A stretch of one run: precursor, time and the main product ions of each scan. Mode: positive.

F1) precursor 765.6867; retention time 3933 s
#ProductMz  relative abundance
667.470  1.000
146.982  0.424
327.173  0.212
619.600  0.156
184.073  0.149
641.582  0.108
345.185  0.073
186.077  0.045
185.075  0.041
501.207  0.039

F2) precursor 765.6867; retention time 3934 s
#ProductMz  relative abundance
641.706  1.000
619.578  0.891
667.625  0.759
620.698  0.332
642.726  0.152
722.592  0.062
583.516  0.047
621.329  0.046
501.261  0.045
577.617  0.042

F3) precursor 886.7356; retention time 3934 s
#ProductMz  relative abundance
843.701  1.000
827.753  0.543
869.026  0.436
184.009  0.415
872.972  0.250
855.670  0.203
688.672  0.169
763.799  0.162
589.478  0.150
574.359  0.150

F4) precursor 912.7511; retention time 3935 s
#ProductMz  relative abundance
912.750  1.000
853.669  0.332
629.998  0.157
488.299  0.129
574.492  0.107
184.048  0.101
489.296  0.091
487.243  0.088
894.876  0.088
455.230  0.077

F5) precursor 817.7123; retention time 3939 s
#ProductMz  relative abundance
693.830  1.000
184.111  0.471
674.812  0.339
671.583  0.299
704.361  0.279
635.709  0.244
589.554  0.244
227.141  0.207
605.490  0.204
757.682  0.181

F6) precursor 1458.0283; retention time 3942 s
#ProductMz  relative abundance
1439.213  1.000
882.577  0.685
1440.063  0.651
605.705  0.580
1422.167  0.465
1351.319  0.379
576.555  0.367
875.537  0.361
1369.060  0.342
1343.026  0.323

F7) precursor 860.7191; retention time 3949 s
#ProductMz  relative abundance
842.956  1.000
520.442  0.613
843.718  0.562
603.712  0.522
604.618  0.521
259.874  0.420
817.791  0.409
610.624  0.377
561.494  0.349
184.911  0.314

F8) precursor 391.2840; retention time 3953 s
#ProductMz  relative abundance
294.368  1.000
317.305  0.552
151.079  0.460
195.168  0.395
374.351  0.362
133.081  0.342
384.220  0.324
122.947  0.313
173.103  0.275
315.313  0.237

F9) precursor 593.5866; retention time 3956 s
#ProductMz  relative abundance
593.583  1.000
281.240  0.383
337.332  0.277
319.360  0.191
183.155  0.162
197.208  0.147
309.294  0.141
353.395  0.135
225.240  0.130
155.160  0.122

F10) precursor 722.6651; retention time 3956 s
#ProductMz  relative abundance
184.073  1.000
185.077  0.284
339.289  0.160
423.382  0.130
186.077  0.106
687.629  0.082
313.272  0.028
95.086  0.026
135.117  0.022

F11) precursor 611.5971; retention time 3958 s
#ProductMz  relative abundance
594.155  1.000
512.008  0.394
259.162  0.353
355.226  0.272
541.565  0.264
570.560  0.223
356.198  0.218
442.984  0.133
592.902  0.122
443.954  0.111

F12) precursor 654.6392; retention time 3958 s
#ProductMz  relative abundance
654.649  1.000
636.558  0.268
283.295  0.146
628.182  0.122
637.631  0.109
268.242  0.108
549.256  0.108
175.183  0.106
576.529  0.104
383.401  0.089

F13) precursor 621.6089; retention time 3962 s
#ProductMz  relative abundance
364.335  1.000
365.346  0.709
346.419  0.545
347.345  0.468
363.311  0.342
603.646  0.233
393.433  0.205
282.316  0.187
392.419  0.173
391.355  0.139

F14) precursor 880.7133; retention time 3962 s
#ProductMz  relative abundance
183.980  1.000
739.716  0.285
821.738  0.177
185.028  0.147
852.469  0.050
837.742  0.035
862.700  0.034
578.614  0.028
861.960  0.027
606.698  0.026

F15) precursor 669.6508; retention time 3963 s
#ProductMz  relative abundance
651.662  1.000
652.612  0.310
283.228  0.227
311.357  0.215
312.320  0.194
313.262  0.070
626.491  0.069
385.323  0.063
634.312  0.062
611.443  0.061

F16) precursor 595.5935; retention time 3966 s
#ProductMz  relative abundance
595.594  1.000
337.393  0.286
577.717  0.251
297.264  0.229
198.226  0.216
211.044  0.194
226.210  0.181
225.222  0.169
239.271  0.168
155.112  0.156

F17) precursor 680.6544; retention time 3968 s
#ProductMz  relative abundance
662.551  1.000
663.593  0.802
624.494  0.197
397.332  0.141
398.417  0.114
396.191  0.111
415.312  0.099
664.559  0.097
325.275  0.091
645.657  0.090

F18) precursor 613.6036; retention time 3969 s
#ProductMz  relative abundance
595.629  1.000
358.166  0.443
357.156  0.394
596.709  0.360
571.509  0.271
577.674  0.265
553.538  0.261
477.197  0.188
265.161  0.150
529.763  0.148

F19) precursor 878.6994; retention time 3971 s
#ProductMz  relative abundance
183.995  1.000
819.621  0.278
818.607  0.149
604.673  0.098
835.685  0.063
592.588  0.051
737.854  0.027
695.643  0.024
860.543  0.021

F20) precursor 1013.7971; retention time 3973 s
#ProductMz  relative abundance
883.087  1.000
575.510  0.989
955.687  0.585
867.081  0.413
810.152  0.320
917.420  0.288
731.353  0.236
969.691  0.220
604.235  0.203
560.614  0.202

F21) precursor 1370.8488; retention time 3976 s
#ProductMz  relative abundance
1354.220  1.000
1143.532  0.937
587.713  0.909
1355.330  0.821
1353.323  0.779
769.598  0.728
1116.129  0.688
1298.188  0.664
1286.109  0.655
1146.154  0.653

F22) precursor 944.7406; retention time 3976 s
#ProductMz  relative abundance
926.906  1.000
869.636  0.431
926.161  0.416
908.871  0.352
575.859  0.307
840.478  0.306
935.786  0.242
520.454  0.229
904.853  0.198
788.021  0.197

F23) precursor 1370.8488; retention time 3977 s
#ProductMz  relative abundance
1283.919  1.000
1209.388  0.536
1325.726  0.510
1335.789  0.457
1353.449  0.423
809.566  0.421
1120.055  0.415
1032.049  0.408
455.304  0.406
855.797  0.400

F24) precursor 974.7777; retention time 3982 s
#ProductMz  relative abundance
957.528  1.000
264.247  0.584
969.259  0.487
915.891  0.458
919.691  0.433
650.357  0.378
926.219  0.356
528.617  0.339
775.388  0.334
673.541  0.332

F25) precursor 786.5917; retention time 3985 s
#ProductMz  relative abundance
184.031  1.000
768.854  0.281
503.185  0.142
362.161  0.089
602.672  0.089
534.288  0.073
604.750  0.057
515.449  0.048
429.216  0.045
404.256  0.043

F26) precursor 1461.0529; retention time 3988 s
#ProductMz  relative abundance
1443.679  1.000
899.576  0.543
1442.156  0.528
885.605  0.491
869.483  0.336
853.630  0.297
1373.483  0.273
1299.033  0.266
877.734  0.235
1287.910  0.233

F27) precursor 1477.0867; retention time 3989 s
#ProductMz  relative abundance
875.499  1.000
876.532  0.885
601.570  0.301
874.819  0.211
602.580  0.208
873.498  0.150
877.505  0.149
878.559  0.092
858.555  0.059
603.672  0.055

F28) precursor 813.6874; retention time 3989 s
#ProductMz  relative abundance
184.026  1.000
795.726  0.542
474.491  0.218
475.448  0.216
796.750  0.137
468.258  0.122
726.714  0.115
715.580  0.107
754.746  0.069
557.746  0.050

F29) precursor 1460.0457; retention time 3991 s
#ProductMz  relative abundance
1440.808  1.000
1442.087  0.888
1399.227  0.839
873.692  0.769
1443.577  0.754
603.659  0.751
1330.193  0.688
604.739  0.671
857.569  0.626
859.641  0.577

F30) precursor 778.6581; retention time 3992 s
#ProductMz  relative abundance
184.073  1.000
185.077  0.242
186.078  0.101
654.614  0.032
125.000  0.025

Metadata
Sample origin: Homo sapiens
Instrument: LTQ Orbitrap Velos
Run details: time: 48 h; material: cultured lung cells, lipid extract; method: lipidomics LC-MS/MS, positive mode, C18 column, LTQ Orbitrap Velos; strain: Calu-3; extract: MPLEx chloroform/methanol, organic phase (lipids); treatment: mock infection
Study: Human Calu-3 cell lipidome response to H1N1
